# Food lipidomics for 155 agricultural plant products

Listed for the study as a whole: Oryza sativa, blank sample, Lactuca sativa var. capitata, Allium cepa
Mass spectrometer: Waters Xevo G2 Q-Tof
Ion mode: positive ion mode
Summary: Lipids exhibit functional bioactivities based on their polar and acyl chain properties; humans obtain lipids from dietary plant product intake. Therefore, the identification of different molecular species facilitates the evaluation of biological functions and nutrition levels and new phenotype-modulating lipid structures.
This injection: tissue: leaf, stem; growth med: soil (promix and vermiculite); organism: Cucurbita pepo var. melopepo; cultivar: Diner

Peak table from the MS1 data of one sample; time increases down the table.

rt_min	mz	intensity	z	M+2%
1.51	335.258	8.2e2	-	-
1.51	553.274	6.2e2	-	-
1.51	300.285	3.5e2	-	-
1.51	336.299	3.1e2	-	-
1.52	533.352	9.4e2	-	-
1.52	410.273	6.9e2	-	-
1.52	199.175	4.6e2	-	-
1.53	181.121	5.3e2	-	-
1.53	391.264	4.1e2	-	-
1.53	618.422	3.9e2	1	-
1.53	171.150	3.7e2	-	-
1.54	197.004	6.1e2	-	-
1.55	538.310	4.0e2	-	-
1.56	261.221	5.3e2	-	-
1.56	190.961	6.9e2	-	-
1.56	170.129	6.4e2	-	-
1.56	144.984	6.4e2	-	-
1.56	279.162	3.2e2	-	-
1.57	181.124	5.5e2	-	-
1.57	182.989	3.5e2	-	-
1.58	583.408	1.0e3	-	-
1.58	301.216	6.5e2	-	-
1.58	188.955	6.3e2	-	-
1.58	342.308	4.3e2	-	-
1.58	188.959	8.3e2	-	-
1.58	375.314	5.0e2	-	-
1.59	197.001	4.4e2	-	-
1.59	532.353	1.3e3	-	-
1.60	301.219	4.5e2	-	-
1.62	584.407	4.7e2	-	-
1.62	301.211	3.1e2	-	-
1.62	199.167	3.2e2	-	-
1.62	515.329	3.2e2	-	-
1.63	284.332	5.8e2	-	-
1.63	328.286	4.1e2	-	-
1.63	118.087	3.8e2	-	-
1.63	181.123	3.7e2	-	-
1.63	391.275	3.9e2	-	-
1.63	146.982	3.7e2	-	-
1.63	505.322	3.0e2	-	-
1.64	583.424	7.1e2	-	-
1.65	197.006	3.3e2	-	-
1.65	619.437	5.1e2	-	-
1.65	155.973	3.5e2	-	-
1.65	342.301	1.4e3	1	-
1.65	149.932	9.0e2	-	-
1.66	344.321	3.8e2	-	-
1.67	583.400	4.2e2	-	-
1.67	197.001	3.7e2	-	-
1.68	506.315	4.2e2	-	-
1.68	958.008	3.3e2	-	-
1.69	171.151	5.2e2	-	-
1.69	963.519	4.9e2	-	-
1.69	149.024	4.4e2	-	-
1.70	1284.025	7.9e2	-	-
1.70	261.236	4.5e2	-	-
1.70	118.090	4.0e2	-	-
1.70	1284.358	3.6e2	-	-
1.70	688.500	4.9e2	-	-
1.70	1289.010	4.1e2	-	-
1.71	409.269	1.2e3	-	-
1.71	585.417	4.9e2	-	-
1.71	957.513	3.2e2	-	-
1.71	967.755	4.5e2	-	-
1.72	326.376	7.6e2	-	-
1.72	521.344	5.2e2	-	-
1.72	538.351	4.7e2	-	-
1.72	327.382	3.2e2	-	-
1.73	618.423	1.3e3	-	-
1.73	197.003	4.7e2	-	-
1.73	171.144	4.6e2	-	-
1.73	297.236	4.0e2	-	-
1.73	538.361	3.7e2	-	-
1.73	410.279	5.8e2	-	-
1.73	633.411	5.0e2	-	-
1.73	207.166	3.9e2	-	-
1.73	326.381	1.4e3	-	-
1.73	226.159	5.4e2	-	-
1.74	619.425	6.7e2	-	-
1.74	149.028	3.2e2	-	-
1.75	326.372	7.7e2	-	-
1.75	190.959	7.1e2	-	-
1.75	367.256	5.5e2	-	-
1.75	340.395	3.7e2	-	-
1.75	349.256	3.1e2	-	-
1.75	962.776	7.0e2	-	-
1.75	279.232	6.9e2	-	-
1.76	603.403	3.7e2	-	-
1.76	556.447	3.7e2	-	-
1.76	327.339	3.3e2	-	-
1.76	302.310	5.8e2	-	-
1.77	367.264	5.2e2	-	-
1.77	351.308	3.8e2	-	-
1.77	672.416	3.8e2	1	-
1.78	600.424	6.2e2	-	-
1.78	196.999	4.5e2	-	-
1.78	532.345	4.2e2	-	-
1.78	620.409	3.1e2	-	-
1.79	518.340	8.2e2	1	-
1.79	512.426	5.1e2	-	-
1.79	784.481	3.8e2	-	-
1.79	584.421	3.6e2	-	-
1.80	574.352	4.6e2	-	-
1.80	1089.215	3.8e2	-	-
1.81	560.337	4.7e2	-	-
1.81	616.413	3.4e2	-	-
1.81	634.424	3.3e2	-	-
1.81	147.933	7.1e2	-	-
1.81	617.431	4.5e2	-	-
1.81	597.386	4.0e2	-	-
1.81	672.425	5.7e2	-	-
1.81	468.396	4.3e2	-	-
1.81	688.476	4.0e2	-	-
1.81	181.124	3.1e2	-	-
1.82	600.408	4.1e2	-	-
1.82	519.329	3.2e2	-	-
1.83	281.251	5.1e2	-	-
1.83	1282.677	5.0e2	-	-
1.83	1283.363	3.8e2	1	-
1.85	957.515	4.5e2	-	-
1.85	603.431	3.7e2	-	-
1.85	962.763	3.3e2	-	-
1.88	615.411	5.1e2	-	-
1.88	330.298	4.6e2	-	-
1.88	197.003	4.3e2	-	-
1.89	363.308	5.0e2	-	-
1.89	344.315	1.2e3	-	-
1.89	1284.675	6.1e2	-	-
1.89	710.478	3.6e2	-	-
1.89	688.510	3.5e2	-	-
1.90	359.276	9.7e2	-	-
1.90	459.170	5.2e2	-	-
1.90	118.087	3.4e2	-	-
1.90	436.274	3.2e2	-	-
1.90	633.409	3.2e2	-	-
1.91	522.350	8.0e2	-	-
1.91	602.434	6.7e2	-	-
1.91	616.399	5.4e2	-	-
1.91	183.102	3.5e2	-	-
1.92	319.285	7.1e2	-	-
1.92	385.326	6.2e2	-	-
1.92	199.170	4.2e2	-	-
1.93	181.122	4.0e2	-	-
1.94	163.150	6.3e2	-	-
1.95	394.282	8.3e2	-	-
1.96	384.311	1.3e3	-	-
1.96	391.225	1.0e3	-	-
1.96	461.170	6.9e2	1	-
1.96	163.154	4.5e2	-	-
1.96	177.166	4.5e2	-	-
1.96	135.121	3.9e2	-	-
1.98	1271.370	1.1e3	-	-
1.98	275.259	1.1e3	-	-
1.98	263.237	7.3e2	-	-
1.98	953.768	6.0e2	-	-
1.98	1271.704	5.4e2	-	-
2.00	1083.206	1.5e3	1	-
2.00	1083.545	1.3e3	-	-
2.00	600.407	5.8e2	-	-
2.00	275.263	5.7e2	-	-
2.00	242.249	4.4e2	-	-
2.01	346.334	1.1e3	-	-
2.01	583.397	7.4e2	1	-
2.01	301.213	5.5e2	-	-
2.01	1083.890	5.4e2	-	-
2.02	300.289	5.0e2	-	-
2.02	144.982	3.2e2	-	-
2.03	660.423	4.1e2	1	-
2.03	686.446	7.7e2	-	-
2.03	348.293	7.4e2	1	-
2.04	600.417	7.6e2	-	-
2.04	702.480	6.0e2	-	-
2.04	171.151	4.6e2	-	-
2.04	646.452	3.2e2	-	-
2.04	149.934	8.1e2	-	-
2.04	1082.882	6.8e2	-	-
2.04	617.417	4.1e2	-	-
2.04	690.504	3.8e2	-	-
2.04	522.361	6.5e2	-	-
2.05	671.260	7.1e2	1	-
2.05	700.469	4.8e2	-	-
2.05	674.435	3.2e2	-	-
2.05	787.492	5.7e2	-	-
2.05	585.436	5.4e2	-	-
2.05	1083.216	4.2e2	-	-
2.05	118.088	3.6e2	-	-
2.06	813.508	7.0e2	-	-
2.06	139.049	3.0e2	-	-
2.06	611.215	1.2e3	1	-
2.06	583.399	4.0e2	-	-
2.06	1083.551	3.5e2	-	-
2.07	610.206	4.2e2	-	-
2.07	321.225	3.2e2	-	-
2.07	583.420	7.3e2	-	-
2.07	197.002	4.8e2	-	-
2.07	259.206	1.2e3	-	-
2.07	188.959	8.6e2	-	-
2.08	147.931	1.1e3	-	-
2.08	242.248	7.6e2	-	-
2.08	329.272	4.8e2	-	-
2.08	799.470	3.8e2	-	-
2.08	617.427	4.9e2	-	-
2.08	646.462	3.2e2	-	-
2.09	812.505	1.1e3	-	-
2.09	584.421	4.6e2	-	-
2.09	300.292	3.0e2	-	-
2.09	255.231	5.1e2	-	-
2.09	701.468	4.5e2	1	-
2.09	688.504	3.3e2	-	-
2.10	798.491	1.0e3	-	-
2.10	255.238	4.3e2	-	-
2.10	770.438	3.4e2	-	-
2.10	690.512	3.2e2	-	-
2.11	190.958	8.5e2	-	-
2.11	329.266	6.6e2	-	-
2.11	391.280	3.0e2	-	-
2.11	840.538	1.1e3	1	-
2.11	609.453	4.7e2	1	-
2.12	358.368	8.8e2	-	-
2.12	857.553	6.1e2	-	-
2.12	771.494	5.3e2	-	-
2.12	633.416	4.5e2	-	-
2.12	838.521	3.4e2	-	-
2.13	312.364	1.2e3	-	-
2.13	311.164	7.4e2	-	-
2.14	352.318	7.9e2	-	-
2.14	770.456	4.9e2	-	-
2.14	634.424	3.4e2	-	-
2.15	856.548	1.1e3	-	-
2.15	588.370	9.8e2	1	-
2.15	841.538	3.1e2	-	-
2.15	688.476	3.0e2	-	-
2.16	512.343	6.3e2	-	-
2.17	620.440	6.2e2	-	-
2.17	719.430	4.8e2	-	-
2.17	624.430	4.0e2	-	-
2.17	691.247	3.6e2	-	-
2.17	838.552	3.4e2	-	-
2.18	1077.871	1.2e3	3	-
2.18	188.955	4.9e2	-	-
2.18	184.083	4.4e2	-	-
2.19	416.315	1.4e3	-	-
2.19	417.329	5.6e2	-	-
2.19	633.402	4.1e2	-	-
2.20	161.061	3.3e2	-	-
2.20	712.479	3.2e2	-	-
2.21	179.071	7.2e2	-	-
2.21	393.242	3.4e2	-	-
2.22	356.281	6.1e2	-	-
2.22	838.526	5.5e2	-	-
2.23	585.415	3.6e2	-	-
2.24	264.238	8.3e2	-	-
2.26	300.290	8.1e2	-	-
2.26	246.231	4.0e2	-	-
2.27	129.102	3.1e2	-	-
2.29	337.241	9.1e2	-	-
2.29	617.426	8.5e2	-	-
2.29	986.606	5.1e2	-	-
2.30	593.288	8.4e2	-	-
2.30	629.456	3.8e2	-	-
2.30	118.084	3.8e2	-	-
2.32	170.130	7.6e2	1	-
2.32	594.272	3.4e2	-	-
2.33	688.489	5.0e2	-	-
2.33	593.271	4.6e2	-	-
2.33	1165.347	3.2e2	-	-
2.33	812.492	4.3e2	-	-
2.33	584.398	4.0e2	-	-
2.33	643.477	3.1e2	-	-
2.33	149.933	1.3e3	-	-
2.33	616.411	1.1e3	-	-
2.33	1165.015	7.4e2	-	-
2.33	391.279	4.5e2	-	-
2.33	241.184	3.3e2	-	-
2.34	1082.876	6.7e2	3	-
2.34	285.231	5.7e2	-	-
2.35	387.132	1.4e3	-	-
2.35	1084.214	5.4e2	-	-
2.35	149.023	5.2e2	-	-
2.35	1082.894	4.1e2	-	-
2.35	147.938	3.8e2	-	-
2.37	385.132	1.3e3	-	-
2.37	190.958	7.9e2	-	-
2.37	1083.906	4.8e2	-	-
2.38	580.398	1.1e3	1	-
2.38	413.360	8.5e2	-	-
2.38	188.959	7.5e2	-	-
2.38	171.146	3.6e2	-	-
2.40	524.371	1.3e3	-	-
2.40	786.488	6.0e2	-	-
2.41	188.954	9.8e2	-	-
2.41	680.484	6.8e2	-	-
2.41	624.418	6.8e2	-	-
2.41	584.319	4.3e2	-	-
2.41	349.246	4.2e2	-	-
2.44	371.094	3.6e2	-	-
2.44	118.088	3.2e2	-	-
2.45	1078.560	1.2e3	-	-
2.45	147.934	7.1e2	-	-
2.45	332.284	6.1e2	-	-
2.47	1078.880	8.1e2	-	-
2.47	349.258	3.0e2	-	-
2.48	790.526	8.7e2	-	-
2.48	282.280	4.2e2	-	-
2.48	602.309	3.4e2	-	-
2.50	376.324	1.3e3	-	-
2.50	188.964	5.9e2	-	-
2.50	688.484	5.3e2	-	-
2.50	219.173	3.4e2	-	-
2.50	361.250	3.3e2	-	-
2.53	491.348	1.0e3	-	-
2.53	548.390	7.2e2	-	-
2.53	806.536	5.5e2	-	-
2.53	582.396	4.5e2	-	-
2.56	167.106	1.4e3	-	-
2.56	547.391	1.2e3	-	-
2.56	581.401	9.5e2	-	-
2.56	678.474	7.8e2	-	-
2.56	509.375	4.0e2	-	-
2.57	636.421	1.4e3	1	-
2.57	339.289	8.6e2	-	-
2.57	1079.220	4.0e2	-	-
2.59	1078.555	1.3e3	-	-
2.59	825.552	1.1e3	1	-
2.59	568.419	6.8e2	-	-
2.59	620.435	4.1e2	-	-
2.59	144.985	4.0e2	-	-
2.60	420.282	1.2e3	-	-
2.60	402.339	1.2e3	-	-
2.61	824.555	1.3e3	-	-
2.61	418.780	4.5e2	-	-
2.61	710.470	3.0e2	-	-
2.63	419.785	1.3e3	-	-
2.63	600.327	5.8e2	-	-
2.63	688.497	4.7e2	-	-
2.63	838.529	4.0e2	-	-
2.64	147.932	8.8e2	-	-
2.64	281.214	6.9e2	-	-
2.64	271.278	4.9e2	-	-
2.66	149.025	3.4e2	-	-
2.67	301.218	8.1e2	-	-
2.67	808.526	6.5e2	-	-
2.67	209.154	5.4e2	-	-
2.67	155.106	4.0e2	-	-
2.69	1073.560	1.2e3	-	-
2.69	181.126	9.3e2	-	-
2.69	367.263	6.1e2	-	-
2.69	778.522	5.9e2	-	-
2.69	991.550	5.7e2	-	-
2.69	445.312	5.7e2	-	-
2.69	171.152	4.6e2	-	-
2.69	173.132	3.7e2	-	-
2.70	970.619	8.5e2	-	-
2.70	645.419	6.0e2	-	-
2.70	375.269	5.3e2	-	-
2.70	391.283	4.1e2	-	-
2.70	329.330	3.6e2	-	-
2.70	601.177	3.4e2	-	-
2.72	175.149	4.5e2	-	-
2.73	328.321	7.3e2	-	-
2.75	792.506	5.8e2	-	-
2.76	794.533	1.4e3	1	28
2.76	393.283	3.5e2	-	-
2.77	611.459	5.1e2	-	-
2.77	831.491	3.6e2	-	-
2.79	688.494	5.2e2	-	-
2.79	710.461	4.5e2	-	-
2.79	800.505	4.3e2	-	-
2.79	793.528	3.5e2	-	-
2.81	420.282	4.6e2	-	-
2.81	710.478	3.8e2	-	-
2.81	565.426	3.4e2	-	-
2.82	822.575	1.3e3	1	-
2.82	419.775	9.2e2	-	-
2.82	712.499	4.2e2	-	-
2.82	163.148	3.5e2	-	-
2.82	1167.024	3.0e2	-	-
2.83	421.290	4.8e2	-	-
2.83	171.146	4.2e2	-	-
2.84	520.348	7.2e2	-	-
2.84	566.376	6.6e2	-	-
2.84	792.530	5.8e2	-	-
2.85	432.787	1.5e3	-	-
2.85	423.784	5.5e2	-	-
2.85	440.786	5.5e2	-	-
2.85	424.787	3.7e2	-	-
2.86	491.359	8.6e2	-	-
2.86	681.504	3.2e2	-	-
2.88	181.124	1.0e3	1	-
2.88	689.492	5.0e2	-	-
2.88	971.622	5.0e2	-	-
2.88	601.318	4.2e2	-	-
2.88	690.507	3.7e2	-	-
2.90	821.555	9.7e2	-	-
2.90	683.526	5.5e2	-	-
2.92	342.265	6.4e2	-	-
2.92	413.284	5.1e2	-	-
2.93	627.459	1.0e3	-	-
2.93	775.527	8.9e2	-	-
2.93	335.257	5.2e2	-	-
